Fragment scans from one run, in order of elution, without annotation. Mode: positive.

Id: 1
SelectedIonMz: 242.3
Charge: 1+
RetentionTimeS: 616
#m/z | intensidad
201.1 | 4
203.9 | 46
205.0 | 18
207.2 | 15
209.0 | 4
211.2 | 18
214.1 | 19
215.1 | 13
221.9 | 8
223.1 | 100
223.6 | 5
224.2 | 36
225.1 | 21
229.0 | 37

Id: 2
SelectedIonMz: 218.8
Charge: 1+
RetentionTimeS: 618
#m/z | intensidad
200.9 | 100
201.3 | 16
201.9 | 3
203.0 | 36
203.9 | 11
205.0 | 4
206.8 | 3
217.0 | 41
218.9 | 8

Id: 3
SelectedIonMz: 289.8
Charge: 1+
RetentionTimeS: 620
#m/z | intensidad
205.1 | 14
219.3 | 13
227.1 | 100
228.2 | 8
229.1 | 7
231.0 | 5
233.1 | 3
257.0 | 10
259.9 | 5
269.2 | 6
270.3 | 13
271.1 | 18
277.1 | 3
286.9 | 5

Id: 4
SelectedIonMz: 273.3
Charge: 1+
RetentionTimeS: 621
#m/z | intensidad
203.0 | 24
207.1 | 18
212.3 | 17
215.9 | 29
230.0 | 16
235.0 | 21
243.1 | 49
252.9 | 46
254.0 | 45
255.2 | 100
256.1 | 20
257.5 | 46
259.1 | 21
273.1 | 28

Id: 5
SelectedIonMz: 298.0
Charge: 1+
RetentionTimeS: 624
#m/z | intensidad
252.3 | 100
253.2 | 13
271.2 | 2
278.2 | 12
279.2 | 6
280.2 | 7
281.3 | 3

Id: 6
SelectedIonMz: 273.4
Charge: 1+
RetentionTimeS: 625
#m/z | intensidad
213.0 | 21
221.2 | 78
226.8 | 76
229.0 | 37
229.8 | 32
235.2 | 31
243.1 | 27
245.0 | 64
252.0 | 22
253.0 | 100
255.1 | 71
256.1 | 28
257.1 | 29
273.0 | 48

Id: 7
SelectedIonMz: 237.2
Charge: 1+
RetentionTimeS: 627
#m/z | intensidad
200.1 | 10
201.0 | 19
207.0 | 29
208.0 | 4
209.1 | 100
210.4 | 12
217.1 | 17
218.0 | 8
219.0 | 84
220.0 | 6
223.0 | 13
224.1 | 8
226.0 | 3
226.9 | 5

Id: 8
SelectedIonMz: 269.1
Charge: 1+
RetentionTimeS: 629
#m/z | intensidad
209.0 | 20
210.9 | 7
213.8 | 15
221.1 | 9
222.0 | 6
233.1 | 10
237.0 | 100
237.9 | 20
239.0 | 18
249.2 | 63
250.2 | 6
251.2 | 19
252.1 | 7
258.2 | 10

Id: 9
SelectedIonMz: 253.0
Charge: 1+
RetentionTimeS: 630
#m/z | intensidad
207.2 | 41
212.2 | 7
215.2 | 8
217.1 | 27
221.0 | 24
223.1 | 6
224.1 | 7
225.9 | 16
229.1 | 6
233.0 | 22
235.1 | 100
236.1 | 16
240.0 | 8
250.9 | 5

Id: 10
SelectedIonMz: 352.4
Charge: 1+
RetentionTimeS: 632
#m/z | intensidad
217.0 | 8
224.2 | 7
262.9 | 7
271.1 | 8
274.1 | 4
282.0 | 5
329.6 | 86
330.4 | 100
331.1 | 33
332.2 | 34
332.6 | 7
333.7 | 11
335.1 | 5
336.1 | 8

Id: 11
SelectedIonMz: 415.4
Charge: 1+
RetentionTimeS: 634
#m/z | intensidad
236.0 | 4
259.0 | 3
263.0 | 4
276.0 | 8
277.1 | 22
278.9 | 9
280.8 | 18
295.1 | 100
358.9 | 9
371.0 | 12
379.1 | 11
394.0 | 4
397.2 | 9
409.2 | 9

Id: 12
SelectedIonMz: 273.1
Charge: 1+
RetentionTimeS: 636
#m/z | intensidad
204.3 | 15
209.0 | 16
212.0 | 11
213.0 | 12
214.9 | 28
220.6 | 11
225.2 | 29
238.0 | 16
254.1 | 100
255.2 | 35
255.9 | 12
257.0 | 15
257.9 | 26
268.4 | 13

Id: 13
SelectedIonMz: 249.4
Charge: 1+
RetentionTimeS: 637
#m/z | intensidad
203.0 | 13
209.0 | 3
213.9 | 6
215.1 | 16
220.9 | 8
226.9 | 4
229.4 | 14
230.0 | 14
231.1 | 100
232.0 | 17
233.1 | 5
233.9 | 5
234.8 | 16
237.7 | 11

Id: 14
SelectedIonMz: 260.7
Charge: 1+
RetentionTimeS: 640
#m/z | intensidad
201.1 | 46
202.1 | 7
203.2 | 22
215.1 | 20
216.0 | 15
217.2 | 10
217.9 | 11
228.3 | 14
240.0 | 10
241.2 | 100
243.0 | 42
243.4 | 20
250.0 | 8
260.4 | 33

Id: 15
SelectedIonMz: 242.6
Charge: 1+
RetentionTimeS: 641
#m/z | intensidad
200.1 | 8
204.9 | 7
206.2 | 9
208.1 | 5
213.1 | 33
219.0 | 11
222.0 | 8
223.0 | 100
224.1 | 30
224.9 | 37
225.3 | 11
227.1 | 94
229.4 | 24
230.8 | 14

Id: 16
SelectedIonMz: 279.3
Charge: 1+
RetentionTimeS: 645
#m/z | intensidad
201.0 | 17
201.7 | 7
203.3 | 3
204.9 | 10
217.2 | 10
219.0 | 100
219.9 | 9
221.0 | 6
231.8 | 4
235.1 | 14
259.2 | 16
260.0 | 9
261.1 | 26
262.9 | 9

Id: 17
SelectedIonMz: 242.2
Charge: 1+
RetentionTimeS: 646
#m/z | intensidad
205.1 | 49
209.0 | 39
213.2 | 16
214.2 | 8
219.6 | 5
222.1 | 24
223.1 | 100
223.9 | 12
224.9 | 26
230.8 | 23
235.3 | 23
239.2 | 7
241.8 | 8

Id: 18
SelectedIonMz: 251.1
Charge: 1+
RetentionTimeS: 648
#m/z | intensidad
203.0 | 11
205.1 | 10
206.1 | 8
207.1 | 22
213.2 | 19
214.1 | 15
215.2 | 4
224.0 | 13
231.1 | 100
232.1 | 40
233.1 | 68
234.0 | 6
236.3 | 4
251.2 | 5

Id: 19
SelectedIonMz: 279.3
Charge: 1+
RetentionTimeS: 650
#m/z | intensidad
201.0 | 8
217.2 | 4
219.0 | 100
219.9 | 13
221.1 | 3
231.0 | 13
235.1 | 15
238.0 | 3
243.3 | 8
244.2 | 5
258.2 | 3
259.1 | 10
260.1 | 12
261.1 | 22

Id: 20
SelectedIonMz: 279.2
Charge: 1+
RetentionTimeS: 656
#m/z | intensidad
201.0 | 32
203.1 | 9
219.0 | 100
220.1 | 16
221.0 | 30
222.1 | 5
231.1 | 13
233.1 | 9
241.1 | 13
243.1 | 9
259.2 | 33
259.7 | 8
261.2 | 15
268.4 | 6

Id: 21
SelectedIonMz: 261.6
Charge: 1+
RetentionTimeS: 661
#m/z | intensidad
201.0 | 16
203.1 | 15
213.1 | 11
214.8 | 11
217.1 | 14
224.0 | 19
229.9 | 25
233.2 | 8
241.1 | 55
242.1 | 10
243.0 | 100
246.8 | 10
261.4 | 10
262.0 | 18

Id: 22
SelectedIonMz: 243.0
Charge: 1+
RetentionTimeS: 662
#m/z | intensidad
205.1 | 3
209.1 | 2
213.0 | 6
215.2 | 6
223.2 | 29
224.0 | 18
225.0 | 8
226.0 | 21
227.1 | 100
228.9 | 7
230.7 | 8
231.9 | 7
232.9 | 3
243.0 | 6

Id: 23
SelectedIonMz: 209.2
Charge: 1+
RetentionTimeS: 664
#m/z | intensidad
206.8 | 100

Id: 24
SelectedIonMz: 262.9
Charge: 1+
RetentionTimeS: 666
#m/z | intensidad
201.1 | 25
202.1 | 17
203.1 | 37
205.1 | 14
219.1 | 25
221.0 | 10
227.2 | 27
233.1 | 12
234.0 | 18
243.2 | 71
243.6 | 22
244.1 | 32
245.0 | 100
260.2 | 16

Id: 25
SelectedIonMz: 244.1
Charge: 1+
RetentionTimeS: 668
#m/z | intensidad
203.1 | 5
214.9 | 11
222.3 | 3
223.0 | 3
223.9 | 4
225.0 | 5
226.2 | 25
227.1 | 100
228.0 | 6
229.3 | 2
230.2 | 3

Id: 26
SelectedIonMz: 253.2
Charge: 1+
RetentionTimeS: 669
#m/z | intensidad
205.2 | 23
207.0 | 32
209.1 | 30
209.8 | 16
212.9 | 22
215.1 | 29
223.4 | 18
224.1 | 51
233.1 | 92
234.2 | 50
235.1 | 100
236.1 | 27
250.7 | 11
253.0 | 13

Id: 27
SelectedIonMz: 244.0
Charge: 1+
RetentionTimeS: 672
#m/z | intensidad
207.1 | 2
215.1 | 8
217.1 | 7
223.1 | 3
224.1 | 7
225.1 | 4
226.2 | 8
227.1 | 100
227.5 | 11
228.1 | 6
233.0 | 5

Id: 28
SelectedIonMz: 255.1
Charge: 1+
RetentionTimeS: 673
#m/z | intensidad
207.1 | 36
209.1 | 34
216.9 | 31
219.1 | 32
221.1 | 19
222.1 | 11
223.1 | 12
225.0 | 26
235.2 | 90
237.0 | 100
241.9 | 12
242.8 | 14
251.9 | 20
254.9 | 18

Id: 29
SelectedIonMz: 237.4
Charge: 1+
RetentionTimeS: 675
#m/z | intensidad
200.0 | 4
201.0 | 21
201.9 | 9
203.4 | 15
209.1 | 100
210.1 | 29
210.9 | 9
217.0 | 19
219.1 | 53
220.0 | 17
220.9 | 33
222.2 | 10
224.1 | 7
226.2 | 4

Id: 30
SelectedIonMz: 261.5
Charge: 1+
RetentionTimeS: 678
#m/z | intensidad
200.1 | 100
203.1 | 13
216.9 | 17
219.2 | 21
219.9 | 8
228.7 | 11
231.1 | 37
234.2 | 28
241.1 | 33
242.2 | 29
243.4 | 71
244.1 | 27
248.8 | 34
257.8 | 16

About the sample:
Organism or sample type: Glutamicibacter arilaitensis
Mass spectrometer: impact
Run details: medium: 10% liquid cheese curd medium; treatment: untreated (no desferrioxamine); strain: JB182; setting: large scale culture
Data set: fractionated extractions JB182 qTOF Fractions D E F
